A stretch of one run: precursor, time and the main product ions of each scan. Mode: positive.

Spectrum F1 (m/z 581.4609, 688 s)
m/z,Rel. Int.
301.2117,100
337.1035,50
95.0908,32
81.0703,31
283.1628,29
254.2915,26
255.0076,26
107.0885,24
271.1257,24
269.2290,23

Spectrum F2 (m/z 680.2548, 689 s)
m/z,Rel. Int.
365.1353,100
337.1028,40
366.1353,24
338.1061,8
677.5267,8
678.5310,6

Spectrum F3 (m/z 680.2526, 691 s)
m/z,Rel. Int.
365.1346,100
337.1031,51
366.1416,19
338.1032,11
677.5210,9
367.1407,7

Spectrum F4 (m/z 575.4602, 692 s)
m/z,Rel. Int.
227.1988,100
337.1028,38
319.2219,24
228.2042,18
365.1353,10
573.4409,8
255.2264,7
261.1073,7
317.2083,6
90.9709,6

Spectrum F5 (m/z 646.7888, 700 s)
m/z,Rel. Int.
337.1045,100
447.2943,18
175.1329,18
115.0754,16
505.3368,15
387.2353,14
621.4147,14
643.4948,13
389.2536,13
622.4222,12

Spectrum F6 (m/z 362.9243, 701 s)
m/z,Rel. Int.
163.0751,100
105.0336,48
164.0829,39
158.9632,21
243.0933,13
90.9754,12
106.0376,10
303.0767,10
360.2065,9
163.1091,9

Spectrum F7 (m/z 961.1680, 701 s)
m/z,Rel. Int.
961.1717,100
959.1837,79
958.6877,79
958.1824,74
186.1230,61
621.4296,43
175.1358,43
273.1861,40
117.0910,37
957.6823,35

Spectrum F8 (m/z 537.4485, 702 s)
m/z,Rel. Int.
537.4509,100
262.2552,37
263.2560,17
281.2725,14
283.2822,13
282.2751,9
280.2567,8
164.1434,6
508.1906,6
518.5071,6

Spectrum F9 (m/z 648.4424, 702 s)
m/z,Rel. Int.
337.1033,100
338.1103,15
648.4337,14
117.0890,8
389.2465,7
447.2958,6
621.4119,5
233.1694,5
506.3355,4

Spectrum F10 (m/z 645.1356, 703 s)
m/z,Rel. Int.
621.4185,100
233.1745,95
447.2896,94
175.1340,93
563.3741,76
389.2479,70
291.2185,61
117.0912,57
273.1846,52
505.3343,50

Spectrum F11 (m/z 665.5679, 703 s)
m/z,Rel. Int.
665.5671,100
227.1991,25
365.1314,24
385.2315,21
226.9516,15
387.2487,13
312.2976,13
409.2662,10
158.9689,9
117.1064,9

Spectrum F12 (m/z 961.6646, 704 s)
m/z,Rel. Int.
958.6854,100
961.6729,92
959.1910,65
244.1664,62
958.1898,59
959.6646,52
117.0908,52
680.4690,46
389.2614,42
175.1328,40

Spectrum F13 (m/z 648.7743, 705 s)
m/z,Rel. Int.
337.1014,100
338.1069,16
505.3350,11
447.2880,11
621.4177,11
648.7681,10
438.2827,9
389.2499,8
409.2621,7
175.1306,6

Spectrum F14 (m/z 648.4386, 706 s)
m/z,Rel. Int.
337.1023,100
648.4412,35
233.1747,16
175.1323,16
447.2939,16
621.4166,15
389.2495,15
338.1076,12
563.3740,11
505.3375,10

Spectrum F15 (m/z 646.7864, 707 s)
m/z,Rel. Int.
337.1023,100
447.2916,96
117.0906,84
505.3369,79
175.1304,78
233.1750,73
186.1236,56
621.4115,55
389.2454,55
563.3730,54

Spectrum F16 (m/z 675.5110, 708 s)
m/z,Rel. Int.
365.1328,100
675.5135,38
337.1030,35
563.3805,12
673.5043,10
307.2599,9
366.1435,8
233.1443,7
389.2612,6
338.1122,5

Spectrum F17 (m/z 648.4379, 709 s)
m/z,Rel. Int.
337.1035,100
648.4352,39
621.4180,15
447.2939,15
117.0904,14
389.2489,14
505.3323,14
338.1048,13
438.2941,10
563.3795,10

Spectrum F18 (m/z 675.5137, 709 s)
m/z,Rel. Int.
365.1340,100
337.1001,52
675.5111,49
673.5020,21
325.2723,18
177.1167,6
307.2833,6
366.1356,6
672.4506,6
395.2943,6

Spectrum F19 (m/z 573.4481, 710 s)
m/z,Rel. Int.
227.1995,100
337.1005,23
233.1140,23
311.2937,20
261.1064,9
271.1848,7
262.1524,7
433.3681,6
437.3588,6
234.1201,6

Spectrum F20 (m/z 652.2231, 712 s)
m/z,Rel. Int.
337.1029,100
338.1051,41
648.7722,22
648.4391,21
649.1129,14
367.2182,7
339.1126,5
649.4608,5

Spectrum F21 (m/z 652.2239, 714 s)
m/z,Rel. Int.
337.1017,100
338.1039,24
649.1086,14
648.4437,13
649.4357,11
648.7731,7

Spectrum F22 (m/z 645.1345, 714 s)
m/z,Rel. Int.
117.0904,100
233.1742,97
447.2927,93
563.3732,84
175.1310,83
389.2479,82
621.4181,79
505.3292,69
438.2895,53
186.1241,52

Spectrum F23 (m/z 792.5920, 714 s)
m/z,Rel. Int.
792.6000,100
725.5076,14
726.5188,13
480.2855,11
790.5554,9
121.1011,8
453.3007,7
616.4941,7
146.1056,7
601.5121,7

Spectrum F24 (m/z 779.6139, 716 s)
m/z,Rel. Int.
779.6111,100
777.5902,33
255.2311,22
499.3748,10
339.3209,10
438.8004,8
525.3548,7
369.3030,7
277.2528,7
177.1154,7

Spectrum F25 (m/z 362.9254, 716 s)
m/z,Rel. Int.
163.0727,100
105.0339,50
90.9765,17
243.0945,16
164.0773,14
308.1278,9
234.1363,9
106.0409,8
345.1726,7
227.1994,7

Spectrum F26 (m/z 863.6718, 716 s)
m/z,Rel. Int.
792.5894,100
793.6053,46
337.1072,19
863.6754,19
861.6613,16
861.5978,16
794.5990,14
860.6536,13
549.4224,12
425.3771,10

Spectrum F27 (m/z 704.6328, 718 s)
m/z,Rel. Int.
365.1329,100
311.2903,40
312.3047,8
183.1191,8
133.1014,7
309.2823,7
702.5378,6
613.5645,5
219.1688,5
225.0520,5

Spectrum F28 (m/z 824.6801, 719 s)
m/z,Rel. Int.
255.2331,100
256.2331,41
824.6790,30
822.2322,22
822.8916,20
822.5653,19
822.6742,16
821.6357,14
409.7651,13
135.1144,13

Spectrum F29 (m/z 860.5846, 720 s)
m/z,Rel. Int.
792.5969,100
793.5955,48
117.0912,17
175.1282,16
409.2755,13
794.6005,13
215.1428,12
612.4116,11
337.1068,11
853.5810,10

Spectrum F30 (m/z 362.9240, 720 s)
m/z,Rel. Int.
105.0323,100
163.0748,67
243.0981,32
164.0802,28
106.0372,20
158.9661,16
238.0913,10
226.9500,10
319.1383,8
315.1330,6

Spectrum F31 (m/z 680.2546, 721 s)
m/z,Rel. Int.
365.1350,100
337.1042,55
366.1381,29
338.1079,10
283.2651,9
676.5199,5

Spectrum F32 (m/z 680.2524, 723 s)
m/z,Rel. Int.
365.1353,100
337.1031,30
366.1385,17
338.1052,12

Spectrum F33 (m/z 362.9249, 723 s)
m/z,Rel. Int.
163.0751,100
105.0330,79
106.0375,38
164.0768,37
158.9602,21
158.9827,11
90.9739,10
243.1010,10
361.2121,9
226.9624,9

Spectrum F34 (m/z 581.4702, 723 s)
m/z,Rel. Int.
581.4742,100
262.2507,36
280.2611,11
161.1358,8
323.1783,7
233.1034,7
282.3136,7
538.5449,6
243.0140,6
579.5358,6

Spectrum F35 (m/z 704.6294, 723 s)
m/z,Rel. Int.
365.1340,100
311.2911,59
366.1333,12
309.2802,9
312.2979,6
702.4979,5
702.5648,5
199.1329,5
701.5143,5
233.1715,5

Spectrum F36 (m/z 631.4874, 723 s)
m/z,Rel. Int.
319.1869,100
631.4822,24
227.1987,19
283.2597,15
320.1920,14
226.9531,11
505.4010,11
468.8453,10
628.4963,10
89.0626,9

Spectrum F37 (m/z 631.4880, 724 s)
m/z,Rel. Int.
319.1866,100
283.2591,33
320.1908,16
631.4808,13
133.1031,9
227.2036,8
561.4660,7
372.2735,7
629.5372,6
147.1178,6

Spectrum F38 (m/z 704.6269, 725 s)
m/z,Rel. Int.
365.1342,100
311.2947,38
366.1365,16
312.2960,10
309.2744,9
701.5593,7
362.9280,7
704.6260,6
387.2541,5
239.1886,5

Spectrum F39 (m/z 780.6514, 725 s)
m/z,Rel. Int.
255.2325,100
256.2328,39
777.5994,32
778.6027,17
133.0868,15
778.5458,10
117.0892,8
500.3784,8
177.1129,7
241.0599,6

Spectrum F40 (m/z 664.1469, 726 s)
m/z,Rel. Int.
311.2900,100
233.1735,76
447.2933,52
226.9512,43
117.0905,43
445.2696,41
215.1408,37
273.1880,35
505.3351,34
387.2261,33

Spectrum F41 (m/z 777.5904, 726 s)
m/z,Rel. Int.
255.2319,100
777.5947,53
775.5852,26
706.6243,22
774.6465,14
339.3307,13
362.2762,11
113.1336,11
774.5641,9
522.3092,9

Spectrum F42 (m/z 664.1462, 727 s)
m/z,Rel. Int.
117.0895,100
233.1740,88
175.1366,65
311.2989,64
291.2132,62
505.3318,59
445.2859,56
447.2980,54
503.3198,53
243.1522,51

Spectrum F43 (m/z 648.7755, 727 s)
m/z,Rel. Int.
337.1032,100
648.7744,11
338.1078,8
389.2454,5
447.2958,5
496.3295,5
621.4141,4
438.2852,4

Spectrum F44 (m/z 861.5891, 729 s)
m/z,Rel. Int.
792.5930,100
793.5952,43
794.6165,21
859.7279,13
467.8123,12
185.1284,11
554.3668,11
861.5989,10
859.6464,10
121.1006,10

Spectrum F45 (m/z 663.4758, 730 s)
m/z,Rel. Int.
311.2924,100
309.2776,91
505.3347,77
233.1721,61
175.1318,43
563.3748,33
661.5374,31
621.4221,29
291.2155,28
496.8361,28

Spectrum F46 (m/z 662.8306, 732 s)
m/z,Rel. Int.
311.2915,100
447.2919,62
309.2800,52
233.1770,51
117.0908,43
175.1326,36
563.3752,33
244.1622,25
157.1248,24
291.2210,24

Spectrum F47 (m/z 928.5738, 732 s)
m/z,Rel. Int.
792.5908,100
793.6074,27
925.7304,24
459.3757,11
704.6186,11
325.2727,10
713.5430,10
439.0060,10
171.1064,9
350.1613,9

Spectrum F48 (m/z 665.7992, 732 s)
m/z,Rel. Int.
365.1362,100
563.3829,78
389.2481,77
226.9529,76
175.1320,75
117.0902,75
505.3378,72
233.1722,70
447.2915,68
621.4109,66

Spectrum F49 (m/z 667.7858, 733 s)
m/z,Rel. Int.
667.7866,100
665.5613,98
621.4211,44
365.1349,38
325.1976,37
563.3787,36
447.2927,34
511.4102,33
389.2445,32
175.1322,22

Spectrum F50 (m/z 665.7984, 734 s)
m/z,Rel. Int.
233.1726,100
117.0900,99
389.2488,92
157.1210,71
505.3390,71
447.2905,62
563.3801,62
365.1344,59
175.1299,55
561.3583,55

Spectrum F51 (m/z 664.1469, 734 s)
m/z,Rel. Int.
447.2967,100
117.0916,77
505.3377,76
621.4167,73
175.1305,68
311.2932,65
233.1731,56
389.2541,54
186.1222,52
448.2951,48

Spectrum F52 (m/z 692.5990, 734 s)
m/z,Rel. Int.
255.2299,100
689.5092,15
667.4382,14
667.7930,12
666.7831,10
692.5967,9
263.1588,9
400.7557,8
689.7271,8
233.0245,8

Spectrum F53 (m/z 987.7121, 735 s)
m/z,Rel. Int.
987.7148,100
985.2224,29
984.7377,29
985.7378,28
117.0911,25
349.2617,25
175.1291,20
447.2948,18
407.3050,15
157.1195,14

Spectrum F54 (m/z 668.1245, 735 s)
m/z,Rel. Int.
665.5628,100
666.5714,78
668.1219,76
389.2522,67
447.2908,66
602.5051,53
175.1324,51
467.3033,49
233.1730,45
621.4225,45

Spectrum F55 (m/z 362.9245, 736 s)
m/z,Rel. Int.
163.0751,100
105.0334,70
164.0773,47
158.9611,36
226.9528,23
243.0912,21
133.1052,13
360.3654,12
289.1542,11
295.0913,11

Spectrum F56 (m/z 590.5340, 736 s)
m/z,Rel. Int.
283.2595,100
227.1994,21
284.2747,11
337.0995,7
233.9191,6
217.9251,6
397.3678,5
219.0642,5
239.2370,5
136.0075,5

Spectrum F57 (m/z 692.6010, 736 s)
m/z,Rel. Int.
255.2311,100
667.7889,19
667.4492,12
689.5399,11
309.2775,11
256.2328,10
226.9491,9
690.5731,8
133.1062,8
612.4169,7

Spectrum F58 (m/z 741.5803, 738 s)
m/z,Rel. Int.
741.5786,100
256.2316,19
255.2314,19
739.6022,13
739.5462,11
226.9501,11
307.2578,11
257.2288,11
315.1904,10
603.5248,10

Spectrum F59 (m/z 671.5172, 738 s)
m/z,Rel. Int.
387.2469,100
668.1193,74
667.7902,68
671.5175,45
668.4607,43
668.7860,33
263.1256,27
669.5167,23
329.2379,21
388.2557,21

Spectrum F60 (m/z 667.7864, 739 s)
m/z,Rel. Int.
667.7870,100
447.2914,50
665.5696,50
389.2486,43
186.1225,42
505.3349,36
438.2889,35
621.4167,35
233.1743,35
467.3059,33

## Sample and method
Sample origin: Homo sapiens
MS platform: maXis
Study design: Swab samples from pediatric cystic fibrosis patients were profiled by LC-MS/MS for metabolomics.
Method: maXis LC-MS/MS
Clinical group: pediatric cystic fibrosis
Study: Pediatric CF samples
